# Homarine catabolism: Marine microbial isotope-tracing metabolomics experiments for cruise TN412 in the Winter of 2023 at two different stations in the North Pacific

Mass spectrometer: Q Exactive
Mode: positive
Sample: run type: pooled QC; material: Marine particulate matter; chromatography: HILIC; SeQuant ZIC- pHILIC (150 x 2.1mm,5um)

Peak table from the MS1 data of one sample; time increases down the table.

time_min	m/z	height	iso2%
9.12	122.031	5.2e4	-
9.14	464.844	6.4e4	-
9.14	241.003	4.2e4	-
9.15	190.050	3.0e4	-
9.17	136.062	3.3e4	-
9.17	126.053	3.2e4	-
9.18	147.047	2.7e5	-
9.18	256.165	3.6e4	-
9.18	187.108	3.5e4	-
9.18	172.097	3.4e4	-
9.18	353.936	3.3e4	-
9.18	103.051	3.2e4	-
9.20	189.123	5.3e4	-
9.20	129.102	4.1e4	-
9.20	322.187	3.7e4	-
9.21	255.107	4.2e4	-
9.21	166.072	3.2e4	-
9.23	272.134	8.5e4	-
9.23	336.825	6.7e4	-
9.23	112.420	3.4e4	-
9.23	171.076	3.3e4	-
9.24	166.086	1.6e5	-
9.24	338.824	3.6e4	-
9.24	102.128	3.5e4	-
9.24	270.854	3.4e4	-
9.26	164.092	2.7e5	-
9.26	119.069	1.2e5	-
9.26	193.134	4.4e4	-
9.26	230.862	4.2e4	-
9.26	248.859	4.1e4	-
9.26	94.547	3.8e4	-
9.26	368.066	3.3e4	-
9.26	272.852	3.2e4	-
9.27	250.858	4.3e4	-
9.27	334.767	2.9e4	-
9.29	268.796	4.3e4	-
9.29	60.058	4.1e4	-
9.31	164.890	3.7e4	-
9.31	159.030	3.6e4	-
9.31	360.324	3.6e4	-
9.31	238.093	3.5e4	-
9.31	335.985	3.4e4	-
9.32	141.000	2.4e5	-
9.32	130.086	1.5e5	-
9.32	354.051	1.2e5	-
9.32	332.709	7.5e4	-
9.32	95.050	7.0e4	-
9.32	213.094	5.5e4	-
9.32	168.065	4.8e4	-
9.32	198.185	4.6e4	-
9.32	228.134	4.0e4	-
9.32	199.038	3.4e4	-
9.32	197.040	3.2e4	-
9.34	140.038	4.5e4	-
9.34	84.081	4.5e4	-
9.34	219.047	3.2e4	-
9.34	536.525	3.0e4	-
9.35	334.707	3.3e4	-
9.37	228.803	7.5e4	-
9.37	330.711	6.9e4	-
9.37	155.010	6.8e4	-
9.37	220.118	6.0e4	-
9.37	98.985	5.1e4	-
9.37	209.142	4.6e4	-
9.37	226.805	4.1e4	-
9.37	327.754	3.2e4	-
9.38	226.118	6.3e4	-
9.38	191.074	3.1e4	-
9.40	97.076	2.5e5	-
9.40	102.067	2.5e5	-
9.40	140.082	1.9e5	-
9.40	137.082	1.9e5	-
9.40	117.066	1.5e5	-
9.40	113.109	1.4e5	-
9.40	89.071	1.2e5	-
9.40	60.064	1.1e5	-
9.40	136.087	1.1e5	-
9.40	115.087	8.8e4	-
9.40	151.098	8.1e4	-
9.40	123.067	7.2e4	-
9.40	99.067	6.9e4	-
9.40	114.066	6.5e4	-
9.40	131.081	5.3e4	-
9.40	139.098	4.8e4	-
9.40	153.077	4.2e4	-
9.40	144.077	4.0e4	-
9.40	241.960	3.3e4	-
9.40	322.798	3.1e4	-
9.40	103.051	3.1e4	-
9.41	210.145	1.3e5	-
9.41	91.030	6.1e4	-
9.41	154.134	4.5e4	-
9.43	198.124	1.4e5	-
9.43	174.112	5.9e4	-
9.43	204.964	3.8e4	-
9.43	320.800	3.0e4	-
9.44	224.095	8.2e4	-
9.44	167.922	7.8e4	-
9.44	114.128	4.1e4	-
9.44	60.058	3.7e4	-
9.44	288.862	3.5e4	-
9.44	392.287	3.1e4	-
9.44	105.043	3.0e4	-
9.46	225.982	1.8e5	-
9.46	227.980	1.7e5	-
9.46	81.045	1.1e5	-
9.46	199.169	4.2e4	-
9.46	225.079	3.9e4	-
9.47	200.980	1.7e5	-
9.47	165.924	8.7e4	-
9.47	134.081	8.6e4	-
9.47	302.888	3.1e4	-
9.47	451.651	2.9e4	-
9.49	107.090	2.6e5	-
9.49	288.203	5.3e4	-
9.49	230.801	4.6e4	-
9.49	202.966	3.4e4	-
9.49	230.248	3.3e4	-
9.50	184.956	1.0e5	-
9.50	186.954	9.2e4	-
9.50	112.051	6.2e4	-
9.50	157.086	4.0e4	-
9.50	453.649	3.9e4	-
9.52	156.079	5.2e4	-
9.52	414.119	4.5e4	-
9.52	127.050	4.1e4	-
9.52	163.075	3.6e4	-
9.52	116.985	3.4e4	-
9.54	95.050	5.0e4	-
9.55	146.081	1.7e5	-
9.55	538.523	3.3e4	-
9.57	178.107	1.5e5	-
9.57	90.092	1.3e5	-
9.57	240.109	1.1e5	-
9.57	442.192	5.5e4	-
9.57	229.978	3.6e4	-
9.58	109.076	6.1e4	-
9.58	337.983	3.7e4	-
9.60	96.089	2.3e5	-
9.60	107.085	3.0e4	-
9.60	328.713	3.0e4	-
9.62	318.028	3.5e4	-
9.62	436.144	3.1e4	-
9.63	192.123	1.6e5	-
9.63	196.097	9.7e4	-
9.63	170.118	7.4e4	-
9.63	93.045	3.9e4	-
9.63	224.128	3.1e4	-
9.63	312.773	2.9e4	-
9.65	95.024	9.8e4	-
9.65	112.062	7.1e4	-
9.65	121.040	5.4e4	-
9.65	135.102	4.8e4	-
9.65	414.162	4.5e4	-
9.65	96.045	4.3e4	-
9.65	166.888	4.0e4	-
9.65	334.767	3.3e4	-
9.65	113.000	3.2e4	-
9.66	158.118	1.8e5	-
9.66	260.113	1.1e5	-
9.66	143.048	7.8e4	-
9.66	294.952	6.4e4	-
9.66	164.890	4.6e4	-
9.66	105.045	3.5e4	-
9.66	213.123	3.2e4	-
9.68	64.016	2.4e5	-
9.68	121.088	3.7e4	-
9.69	366.051	2.0e5	-
9.69	117.068	1.5e5	-
9.69	250.857	5.7e4	-
9.69	248.859	5.6e4	-
9.69	424.104	5.3e4	-
9.69	343.295	3.6e4	-
9.69	112.420	3.4e4	-
9.69	121.081	3.3e4	-
9.69	182.023	3.1e4	-
9.69	298.150	3.0e4	-
9.71	194.118	1.4e5	-
9.71	174.039	5.3e4	-
9.71	232.859	3.0e4	-
9.71	262.091	3.0e4	-
9.72	122.085	1.7e5	-
9.72	316.188	6.0e4	-
9.72	244.094	5.5e4	-
9.72	83.015	4.9e4	-
9.72	411.108	4.2e4	-
9.72	272.852	3.7e4	-
9.74	284.099	1.1e5	-
9.74	338.824	4.1e4	-
9.74	383.399	4.1e4	-
9.74	226.053	3.3e4	-
9.74	230.862	3.1e4	-
9.75	336.826	4.9e4	-
9.77	94.547	5.5e4	-
9.77	270.854	3.8e4	-
9.77	89.108	3.1e4	-
9.79	306.081	1.4e5	-
9.79	191.074	8.0e4	-
9.79	340.882	6.2e4	-
9.79	360.323	3.3e4	-
9.79	219.047	3.1e4	-
9.79	354.824	3.1e4	-
9.79	464.844	3.0e4	-
9.79	399.109	2.9e4	-
9.80	120.066	4.1e4	-
9.80	170.058	3.6e4	-
9.80	293.909	3.0e4	-
9.80	228.934	2.9e4	-
9.82	274.057	3.1e4	-
9.83	87.092	2.9e5	-
9.83	146.092	2.9e5	-
9.83	125.071	2.8e5	-
9.83	168.946	2.7e5	-
9.83	156.077	2.6e5	-
9.83	114.066	2.6e5	-
9.83	149.082	2.6e5	-
9.83	115.087	2.5e5	-
9.83	127.087	2.5e5	-
9.83	138.066	2.4e5	-
9.83	163.098	2.4e5	-
9.83	87.056	2.2e5	-
9.83	170.092	2.2e5	-
9.83	100.051	2.2e5	-
9.83	103.087	2.2e5	-
9.83	152.082	2.1e5	-
9.83	166.097	2.1e5	-
9.83	137.984	1.9e5	-
9.83	111.092	1.9e5	-
9.83	126.103	1.8e5	-
9.83	208.119	1.7e5	-
9.83	178.107	1.7e5	-
9.83	165.113	1.7e5	-
9.83	153.077	1.6e5	-
9.83	202.922	1.5e5	-
9.83	108.056	1.5e5	-
9.83	138.055	1.4e5	-
9.83	96.958	1.4e5	-
9.83	81.045	1.4e5	-
9.83	102.034	1.3e5	-
9.83	99.092	1.3e5	-
9.83	202.109	1.3e5	-
9.83	109.076	1.2e5	-
9.83	195.088	1.2e5	-
9.83	184.108	1.2e5	-
9.83	180.044	1.1e5	-
9.83	162.929	1.1e5	-
9.83	148.087	1.1e5	-
9.83	176.093	1.1e5	-
9.83	195.123	1.0e5	-
9.83	69.045	9.7e4	-
9.83	100.040	9.6e4	-
9.83	234.134	9.5e4	-
9.83	91.051	9.5e4	-
9.83	188.093	9.3e4	-
9.83	172.109	9.0e4	-
9.83	163.033	8.7e4	-
9.83	124.004	8.3e4	-
9.83	96.056	7.5e4	-
9.83	358.880	7.4e4	-
9.83	103.051	7.2e4	-
9.83	105.067	6.9e4	-
9.83	94.546	6.9e4	-
9.83	130.061	6.7e4	-
9.83	268.893	6.6e4	-
9.83	88.051	6.5e4	-
9.83	181.031	5.9e4	-
9.83	252.144	5.7e4	-
9.83	60.058	5.4e4	-
9.83	135.066	5.3e4	-
9.83	125.090	5.2e4	-
9.83	72.045	5.0e4	-
9.83	261.145	4.9e4	-
9.83	120.056	3.1e4	-
9.83	380.875	3.1e4	-
9.85	234.918	2.5e5	-
9.85	274.910	1.6e5	-
9.85	212.033	5.8e4	-
9.85	296.918	5.3e4	-
9.85	270.148	4.2e4	-
9.87	60.058	4.6e4	-
9.88	100.025	1.9e5	-
9.88	154.072	9.1e4	-
9.88	153.074	6.9e4	-
9.88	187.108	6.1e4	-
9.88	318.900	4.2e4	-
9.88	102.022	3.2e4	-
9.88	227.937	3.0e4	-
9.90	186.112	5.8e4	-
9.90	398.872	3.3e4	-
9.91	141.000	2.1e5	-
9.91	244.934	5.1e4	-
9.91	112.051	3.6e4	-
9.91	144.927	3.5e4	-
9.93	226.936	2.0e5	-
9.93	146.081	1.8e5	-
9.93	144.102	1.7e5	-
9.93	292.908	1.4e5	-
9.93	339.264	4.7e4	-
9.93	284.927	3.4e4	-
9.94	161.096	5.3e4	-
9.94	222.112	3.4e4	-
9.94	186.074	3.3e4	-
9.94	166.975	3.0e4	-
9.96	177.058	2.2e5	-
9.96	165.067	1.3e5	-
9.96	303.155	1.0e5	-
9.96	292.876	5.0e4	-
9.97	416.177	2.8e5	-
9.97	172.133	9.9e4	-
9.97	143.048	8.4e4	-
9.97	226.905	3.6e4	-
9.97	140.107	3.2e4	-
9.99	109.081	6.5e4	-
9.99	353.936	5.3e4	-
9.99	193.095	4.8e4	-
9.99	368.097	3.9e4	-
9.99	97.089	3.3e4	-
9.99	354.099	3.0e4	-
10.00	309.041	2.6e5	-
10.00	174.149	2.4e5	-
10.00	152.074	8.7e4	-
10.00	84.012	7.8e4	-
10.00	186.912	4.1e4	-
10.00	101.026	3.4e4	-
10.02	204.910	8.4e4	-
10.02	250.051	4.0e4	-
10.02	178.899	3.2e4	-
10.04	161.063	1.6e5	-
10.04	112.087	7.5e4	-
10.05	166.064	2.0e5	-
10.05	297.049	5.4e4	-
10.05	138.974	5.2e4	-
10.05	152.047	4.3e4	-
10.05	222.876	4.1e4	-
10.05	218.150	3.9e4	-
10.05	126.091	3.9e4	-
10.05	257.153	3.9e4	-
10.05	206.907	3.7e4	-
10.05	399.109	3.7e4	-
10.05	175.152	3.5e4	-
10.05	89.060	3.0e4	-
10.07	132.182	6.1e4	-
10.07	112.051	5.0e4	-
10.07	132.023	3.9e4	-
10.08	155.010	1.1e5	-
10.08	98.985	7.8e4	-
10.08	132.496	6.7e4	-
10.08	189.123	6.6e4	-
10.08	254.823	3.7e4	-
10.10	196.865	7.0e4	-
10.10	96.081	6.9e4	-
10.10	198.862	6.4e4	-
10.10	93.022	5.6e4	-
10.10	258.939	4.6e4	-
10.10	259.147	4.3e4	-
10.10	349.994	4.1e4	-
10.11	144.079	2.9e5	-
10.11	136.062	4.1e4	-
10.13	255.107	9.9e4	-
10.13	146.092	7.6e4	-
10.13	314.779	5.7e4	-
10.13	275.853	4.2e4	-
10.13	256.165	3.4e4	-
10.13	90.526	3.1e4	-
10.14	272.134	1.3e5	-
10.14	95.050	9.7e4	-
10.14	278.093	8.6e4	-
10.14	292.785	8.2e4	-
10.14	131.710	7.5e4	-
10.14	256.821	7.2e4	-
10.14	251.985	6.0e4	-
10.14	94.546	5.6e4	-
10.14	203.053	5.5e4	-
10.14	227.200	5.2e4	-
10.14	119.049	4.6e4	-
10.14	316.897	3.8e4	-
10.16	82.945	2.3e5	-
10.16	138.907	7.5e4	-
10.16	100.040	7.5e4	-
10.16	292.035	6.9e4	-
10.16	236.113	6.4e4	-
10.16	184.073	6.1e4	-
10.16	213.094	6.0e4	-
10.16	352.741	5.3e4	-
10.16	140.904	5.2e4	-
10.16	187.144	4.4e4	-
10.16	408.702	4.2e4	-
10.16	93.055	3.7e4	-
10.16	383.217	3.1e4	-
10.17	223.977	1.9e5	-
10.17	151.042	1.1e5	-
10.17	136.076	9.9e4	-
10.17	244.118	6.4e4	-
10.17	176.868	6.2e4	-
10.17	217.894	5.8e4	-
10.17	145.082	4.1e4	-
10.17	724.974	4.0e4	-
10.19	165.055	6.6e4	-
10.19	234.826	5.6e4	-
10.19	290.788	5.6e4	-
